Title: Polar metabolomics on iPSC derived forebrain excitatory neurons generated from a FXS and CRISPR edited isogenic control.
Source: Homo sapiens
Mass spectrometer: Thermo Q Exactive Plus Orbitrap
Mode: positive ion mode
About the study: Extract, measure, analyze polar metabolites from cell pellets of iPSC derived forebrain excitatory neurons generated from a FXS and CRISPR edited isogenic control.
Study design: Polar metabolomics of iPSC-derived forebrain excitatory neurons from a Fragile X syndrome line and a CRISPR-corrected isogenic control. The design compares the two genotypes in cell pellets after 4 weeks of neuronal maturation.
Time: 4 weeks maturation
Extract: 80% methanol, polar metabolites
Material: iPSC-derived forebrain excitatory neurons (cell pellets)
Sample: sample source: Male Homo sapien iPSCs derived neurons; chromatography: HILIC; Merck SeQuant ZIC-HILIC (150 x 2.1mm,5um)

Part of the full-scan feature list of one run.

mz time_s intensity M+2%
545.003 626 3.0e4 -
538.998 626 2.6e4 -
523.021 626 2.5e4 -
212.081 626 2.4e4 -
245.076 626 2.3e4 -
183.113 626 2.3e4 -
447.038 628 6.1e4 -
538.167 628 3.4e4 -
232.169 628 2.9e4 -
415.867 628 2.5e4 -
318.058 629 5.0e4 -
277.103 629 4.0e4 -
266.109 629 3.7e4 -
280.162 629 2.7e4 -
229.235 629 2.6e4 -
74.061 631 2.1e5 -
442.147 631 5.8e4 -
278.202 631 2.7e4 -
112.059 631 2.5e4 -
119.093 631 1.9e4 -
295.093 632 2.3e4 -
211.200 632 2.3e4 -
241.179 632 2.0e4 -
384.221 632 2.0e4 -
179.118 634 2.4e4 -
123.092 634 2.3e4 -
159.076 634 2.3e4 -
151.035 634 2.3e4 -
359.931 634 2.2e4 -
137.107 634 2.1e4 -
118.082 635 7.0e4 -
134.045 635 4.1e4 -
118.074 635 2.4e4 -
310.077 635 2.2e4 -
496.833 635 2.1e4 -
164.070 635 1.8e4 -
275.934 637 8.3e4 -
336.140 637 3.3e4 -
170.129 637 2.7e4 -
256.889 637 2.7e4 -
95.061 638 3.8e5 -
316.961 638 6.1e4 -
395.893 638 4.7e4 -
291.082 638 4.3e4 -
220.097 638 2.7e4 -
262.907 640 2.2e5 -
242.642 640 1.8e5 -
380.858 640 1.1e5 -
183.975 640 3.8e4 -
322.873 640 3.4e4 -
120.966 640 2.4e4 -
360.871 640 2.4e4 -
113.060 640 2.2e4 -
199.015 640 2.0e4 -
300.983 641 7.5e4 -
474.825 641 6.5e4 -
402.839 641 4.2e4 -
112.112 641 2.1e4 -
121.084 641 2.0e4 -
142.948 643 4.0e5 -
379.915 643 1.1e5 -
134.118 643 9.4e4 -
354.866 643 7.7e4 -
259.957 643 4.5e4 -
281.939 643 3.6e4 -
283.165 643 3.0e4 -
323.145 643 2.7e4 -
196.133 643 2.2e4 -
278.880 643 2.2e4 -
500.817 643 2.0e4 -
200.201 643 1.7e4 -
203.150 644 8.8e4 -
118.082 644 7.6e4 -
188.176 644 3.2e4 -
306.082 644 3.0e4 -
340.080 644 2.9e4 -
107.071 644 2.8e4 -
322.965 644 1.9e4 -
100.112 645 3.6e5 -
257.005 645 3.7e4 -
303.920 645 3.1e4 -
350.895 645 2.6e4 -
496.807 645 2.5e4 -
297.916 647 7.3e4 -
458.848 647 6.7e4 -
180.138 647 2.4e4 -
346.074 647 2.1e4 -
300.891 648 7.5e4 -
480.829 648 4.0e4 -
173.128 648 2.9e4 -
132.056 648 2.4e4 -
300.969 648 2.3e4 -
143.048 648 2.2e4 -
171.157 648 2.1e4 -
184.133 648 1.9e4 -
382.865 650 6.5e4 -
293.945 650 3.0e4 -
158.165 650 2.9e4 -
106.053 650 2.4e4 -
299.949 650 2.4e4 -
167.013 650 1.8e4 -
164.930 651 1.2e5 -
252.144 651 3.9e4 -
354.035 651 3.7e4 -
189.123 651 3.6e4 -
278.987 651 2.9e4 -
223.954 651 2.7e4 -
373.322 651 2.4e4 -
95.061 653 3.7e5 -
444.031 653 2.4e4 -
198.124 653 2.0e4 -
167.107 653 1.9e4 -
376.848 654 3.3e4 -
364.080 654 3.2e4 -
248.076 654 3.1e4 -
365.105 654 3.0e4 -
220.040 654 2.8e4 -
204.007 654 2.8e4 -
108.081 654 2.6e4 -
185.128 654 2.4e4 -
212.109 654 2.0e4 -
98.985 654 1.9e4 -
220.169 654 1.6e4 -
100.112 656 3.7e5 -
635.141 656 1.6e5 -
212.085 656 6.4e4 -
657.123 656 3.8e4 -
154.097 656 2.8e4 -
203.184 656 2.8e4 -
112.059 656 2.3e4 -
242.175 656 2.0e4 -
240.108 656 1.7e4 -
307.083 657 1.4e5 -
140.082 657 1.3e5 -
669.078 657 9.2e4 70
118.091 657 8.7e4 -
212.105 657 6.9e4 -
212.086 657 5.5e4 -
104.111 657 4.6e4 -
168.077 657 3.1e4 -
205.004 657 3.1e4 -
358.233 657 2.8e4 -
195.113 657 2.8e4 -
137.107 657 2.7e4 -
308.091 657 2.2e4 -
118.074 657 1.9e4 -
118.098 657 1.7e4 -
106.052 659 2.1e4 -
190.134 659 2.0e4 -
95.061 660 3.8e5 -
263.087 660 4.8e4 -
245.077 660 4.1e4 -
187.108 660 2.5e4 -
235.080 660 2.4e4 -
128.144 660 2.4e4 -
212.081 660 2.3e4 -
225.124 660 1.8e4 -
249.072 663 1.0e5 -
271.053 663 3.8e4 -
373.901 663 3.4e4 -
169.097 663 3.3e4 -
142.939 664 2.5e5 -
96.081 664 2.3e5 -
218.975 664 4.6e4 -
357.924 664 4.3e4 -
227.102 664 3.4e4 -
300.974 664 3.3e4 -
275.925 664 3.2e4 -
85.051 664 2.6e4 -
324.217 664 2.5e4 -
285.181 664 2.0e4 -
120.966 664 1.7e4 -
262.888 666 1.5e5 -
316.951 666 5.0e4 -
297.907 666 3.2e4 -
260.001 666 3.1e4 -
198.943 666 2.7e4 -
256.928 666 2.4e4 -
106.052 666 2.4e4 -
180.138 666 2.4e4 -
283.957 666 2.4e4 -
159.076 666 2.2e4 -
81.070 666 2.2e4 -
188.107 666 2.0e4 -
119.049 666 1.9e4 -
202.997 667 4.1e4 -
382.836 667 3.4e4 -
354.026 667 3.2e4 -
379.896 667 2.6e4 -
250.093 667 2.2e4 -
285.200 667 2.2e4 -
284.879 667 2.0e4 -
118.045 667 1.7e4 -
164.920 669 1.3e5 -
118.082 669 7.0e4 -
183.965 669 5.2e4 -
379.906 669 3.8e4 -
147.065 669 2.8e4 -
244.023 669 2.6e4 -
284.870 669 2.2e4 -
